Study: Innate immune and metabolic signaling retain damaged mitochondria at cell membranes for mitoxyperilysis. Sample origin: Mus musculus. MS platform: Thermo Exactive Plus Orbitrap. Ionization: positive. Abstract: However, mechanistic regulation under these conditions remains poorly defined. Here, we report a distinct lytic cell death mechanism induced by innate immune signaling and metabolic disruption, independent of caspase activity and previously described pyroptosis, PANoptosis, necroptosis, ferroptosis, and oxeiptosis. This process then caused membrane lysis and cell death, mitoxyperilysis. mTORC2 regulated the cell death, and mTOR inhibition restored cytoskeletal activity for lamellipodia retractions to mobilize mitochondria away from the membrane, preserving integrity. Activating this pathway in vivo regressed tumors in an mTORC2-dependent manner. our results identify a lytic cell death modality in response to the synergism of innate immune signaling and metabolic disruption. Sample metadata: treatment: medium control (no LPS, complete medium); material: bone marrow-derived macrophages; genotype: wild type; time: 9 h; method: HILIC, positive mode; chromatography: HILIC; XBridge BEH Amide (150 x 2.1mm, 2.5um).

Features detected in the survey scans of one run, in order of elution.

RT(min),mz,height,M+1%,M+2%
17.88,644.5084,8.1e5,-,-
17.88,557.9884,7.2e5,-,-
17.88,808.4713,6.3e5,-,-
17.88,639.9903,5.9e5,-,-
17.88,603.4655,5.5e5,-,-
17.88,293.9488,4.9e5,-,-
17.88,680.9924,4.9e5,-,-
17.88,516.9877,4.8e5,-,-
17.88,375.9517,4.6e5,-,-
17.88,727.0130,4.6e5,-,-
17.88,414.9833,4.3e5,-,-
17.88,271.9661,4.2e5,-,-
17.88,721.9928,4.0e5,-,-
17.88,282.9769,3.8e5,-,-
17.88,200.9744,3.5e5,-,-
17.88,762.9949,3.5e5,-,-
17.88,539.9578,3.2e5,-,-
17.88,446.9829,3.1e5,-,-
17.88,871.9511,1.9e5,-,-
17.91,574.9441,2.6e6,12,-
17.91,597.4693,1.6e6,-,-
17.91,410.9382,1.6e6,-,-
17.91,656.9470,6.2e5,-,-
17.91,801.9320,4.9e5,-,-
17.91,400.0668,4.2e5,-,-
17.91,378.9744,3.7e5,-,-
17.91,564.0725,3.1e5,-,-
17.91,530.9811,2.5e5,-,-
17.91,388.8730,2.5e5,-,-
17.91,552.8799,2.1e5,-,-
17.91,166.9341,1.9e5,-,-
17.95,842.9332,2.1e6,24,-
17.95,232.0163,1.6e6,-,-
17.95,638.4703,1.3e6,-,-
17.95,720.4730,1.3e6,-,-
17.95,761.4733,1.1e6,-,-
17.95,274.9897,7.9e5,-,-
17.95,687.5126,6.4e5,-,-
17.95,578.4769,6.0e5,-,-
17.95,296.9715,5.5e5,-,-
